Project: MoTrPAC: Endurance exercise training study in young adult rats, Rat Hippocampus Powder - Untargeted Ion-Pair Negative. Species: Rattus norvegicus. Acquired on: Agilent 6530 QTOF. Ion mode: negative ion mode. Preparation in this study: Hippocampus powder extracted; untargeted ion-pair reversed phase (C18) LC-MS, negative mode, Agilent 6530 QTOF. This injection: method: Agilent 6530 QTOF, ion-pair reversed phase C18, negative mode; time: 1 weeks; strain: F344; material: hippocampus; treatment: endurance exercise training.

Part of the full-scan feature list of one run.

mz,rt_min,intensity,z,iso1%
610.813,5.97,1.6e3,-,-
635.772,5.97,1.1e3,-,-
828.747,5.99,1.3e3,-,-
490.881,5.99,1.2e3,-,-
782.809,5.99,1.1e3,-,-
618.162,6.00,4.1e3,-,-
716.138,6.00,3.4e3,-,-
428.848,6.00,2.9e3,-,-
510.859,6.00,2.7e3,-,-
608.835,6.00,1.9e3,-,-
590.097,6.00,1.9e3,-,-
388.064,6.00,1.8e3,-,-
897.979,6.00,1.3e3,-,-
314.906,6.02,4.8e3,-,-
216.928,6.02,2.5e3,-,-
836.097,6.02,1.9e3,-,-
722.777,6.02,1.5e3,-,-
611.144,6.02,1.3e3,-,-
934.074,6.02,1.1e3,-,-
800.003,6.04,2.6e3,-,-
728.795,6.04,2.0e3,-,-
198.917,6.04,1.2e3,-,-
434.863,6.05,2.2e3,-,-
956.678,6.05,1.5e3,-,-
378.104,6.05,1.3e3,-,-
548.806,6.05,1.2e3,-,-
842.736,6.07,3.6e3,-,-
646.783,6.07,3.0e3,-,-
750.776,6.07,1.8e3,-,-
762.730,6.07,1.3e3,-,-
848.753,6.09,1.2e3,-,-
652.799,6.10,2.0e3,-,-
124.992,6.10,1.9e3,-,-
962.697,6.10,1.6e3,-,-
137.892,6.10,1.3e3,-,-
336.887,6.10,1.1e3,-,-
864.718,6.12,2.3e3,-,-
135.895,6.14,2.7e3,-,-
132.901,6.14,1.4e3,-,-
957.970,6.17,4.8e3,-,-
574.935,6.19,3.3e3,-,-
694.894,6.19,3.0e3,-,-
153.869,6.19,2.2e3,-,-
688.876,6.19,1.5e3,-,-
808.834,6.19,1.3e3,-,-
476.958,6.20,4.0e3,-,-
378.981,6.20,1.8e3,-,-
590.901,6.20,1.5e3,-,-
906.812,6.20,1.4e3,-,-
956.975,6.22,3.9e3,-,-
856.946,6.22,3.9e3,-,-
758.970,6.22,3.7e3,1,19
736.988,6.22,3.5e3,-,-
970.889,6.22,2.2e3,-,-
850.929,6.22,1.7e3,-,-
814.854,6.22,1.6e3,-,-
716.875,6.22,1.5e3,-,-
830.822,6.22,1.2e3,-,-
456.011,6.22,1.1e3,-,-
921.023,6.24,3.2e3,1,29
356.999,6.24,3.0e3,-,-
596.917,6.24,2.6e3,-,-
779.082,6.24,2.5e3,1,33
1018.998,6.24,2.3e3,-,-
1132.940,6.24,1.7e3,1,28
976.906,6.24,1.6e3,-,-
1012.983,6.24,1.6e3,1,55
872.912,6.24,1.3e3,-,-
899.039,6.25,2.6e3,-,-
1181.050,6.25,2.2e3,1,33
1083.073,6.25,1.8e3,-,-
878.930,6.25,1.6e3,1,27
541.034,6.27,4.9e3,-,-
1061.094,6.27,4.1e3,1,44
660.994,6.27,1.9e3,-,-
752.953,6.27,1.5e3,1,21
958.973,6.27,1.4e3,-,-
823.046,6.27,1.4e3,-,-
654.977,6.27,1.2e3,-,-
155.866,6.29,1.8e3,-,-
915.007,6.29,1.2e3,-,-
1138.957,6.34,1.5e3,-,-
1040.982,6.34,1.5e3,1,26
1154.927,6.34,1.2e3,-,-
802.066,6.35,2.2e3,-,-
640.016,6.35,1.6e3,-,-
197.808,6.35,1.3e3,-,-
774.936,6.37,1.1e3,-,-
358.948,6.40,1.3e3,-,-
243.968,6.42,1.6e3,-,-
489.042,6.49,2.3e3,-,-
328.937,6.49,1.3e3,-,-
459.026,6.52,1.1e3,-,-
579.072,6.52,1.1e3,-,-
406.318,6.54,2.7e3,1,20
307.035,6.54,1.7e3,-,-
549.062,6.54,1.7e3,-,-
531.062,6.54,1.7e3,-,-
419.048,6.57,3.6e3,1,16
389.037,6.57,1.6e3,-,-
425.067,6.57,1.4e3,-,-
441.031,6.59,1.2e3,-,-
346.989,6.59,1.2e3,-,-
421.092,6.59,1.2e3,-,-
471.042,6.60,1.4e3,-,-
501.051,6.60,1.2e3,-,-
229.012,6.60,1.1e3,-,-
541.040,6.60,1.1e3,-,-
201.038,6.62,2.6e3,-,-
203.083,6.62,2.3e3,-,-
448.977,6.62,1.2e3,-,-
371.037,6.62,1.1e3,-,-
116.929,6.64,2.3e3,-,-
283.068,6.64,1.4e3,-,-
146.046,6.64,1.2e3,-,-
571.043,6.64,1.2e3,-,-
346.297,6.64,1.1e3,-,-
550.997,6.67,1.6e3,-,-
319.043,6.67,1.4e3,-,-
289.033,6.67,1.3e3,-,-
1037.932,6.67,1.3e3,-,-
259.023,6.69,3.2e3,-,-
453.019,6.69,2.3e3,-,-
401.027,6.69,1.7e3,-,-
872.957,6.69,1.5e3,-,-
964.913,6.69,1.3e3,-,-
421.067,6.69,1.2e3,-,-
819.027,6.70,4.4e3,1,27
1013.021,6.70,2.4e3,-,-
917.001,6.70,2.1e3,-,-
461.047,6.70,1.7e3,-,-
1136.931,6.70,1.7e3,-,-
713.049,6.70,1.6e3,-,-
866.936,6.70,1.6e3,-,-
641.004,6.70,1.3e3,-,-
723.008,6.70,1.2e3,-,-
268.982,6.70,1.2e3,-,-
455.083,6.70,1.2e3,-,-
991.040,6.72,4.7e3,1,34
650.960,6.72,2.1e3,-,-
1007.007,6.72,1.6e3,-,-
764.953,6.72,1.6e3,-,-
813.011,6.72,1.6e3,-,-
768.959,6.72,1.6e3,-,-
398.940,6.72,1.5e3,-,-
1034.939,6.72,1.4e3,-,-
1104.989,6.72,1.4e3,1,69
830.989,6.72,1.3e3,-,-
985.027,6.72,1.2e3,-,-
914.979,6.72,1.2e3,-,-
1126.962,6.72,1.2e3,-,-
927.007,6.72,1.2e3,-,-
1163.052,6.72,1.1e3,-,-
513.034,6.72,1.1e3,-,-
1114.969,6.72,1.1e3,-,-
942.930,6.72,1.1e3,-,-
897.008,6.74,5.0e3,1,30
724.997,6.74,4.9e3,1,15
746.979,6.74,4.2e3,1,17
1016.968,6.74,4.0e3,1,32
1112.988,6.74,3.9e3,1,36
78.960,6.74,3.8e3,-,-
1075.038,6.74,3.1e3,-,-
1188.980,6.74,2.6e3,-,-
1185.035,6.74,2.4e3,-,-
1001.001,6.74,2.4e3,-,-
574.965,6.74,2.4e3,-,-
440.992,6.74,2.3e3,-,-
1069.018,6.74,2.1e3,1,35
300.049,6.74,2.1e3,-,-
994.983,6.74,2.0e3,-,-
1179.018,6.74,1.9e3,-,-
484.961,6.74,1.9e3,-,-
666.059,6.74,1.8e3,-,-
1108.978,6.74,1.8e3,-,-
1051.947,6.74,1.7e3,-,-
1130.959,6.74,1.6e3,-,-
1132.963,6.74,1.5e3,-,-
742.966,6.74,1.5e3,-,-
936.963,6.74,1.4e3,-,-
592.934,6.74,1.2e3,-,-
1022.984,6.75,4.8e3,1,30
656.973,6.75,4.5e3,-,-
552.984,6.75,4.3e3,-,-
850.970,6.75,3.2e3,-,-
1194.996,6.75,3.0e3,-,-
822.971,6.75,2.7e3,-,-
386.985,6.75,2.7e3,-,-
844.954,6.75,2.2e3,-,-
570.953,6.75,1.8e3,-,-
350.978,6.75,1.7e3,-,-
664.995,6.75,1.6e3,-,-
754.953,6.75,1.5e3,-,-
1110.992,6.75,1.5e3,-,-
1120.969,6.75,1.3e3,-,-
834.993,6.75,1.2e3,-,-
1056.922,6.75,1.1e3,-,-
958.945,6.75,1.1e3,-,-
752.995,6.77,3.0e3,-,-
940.975,6.77,2.9e3,-,-
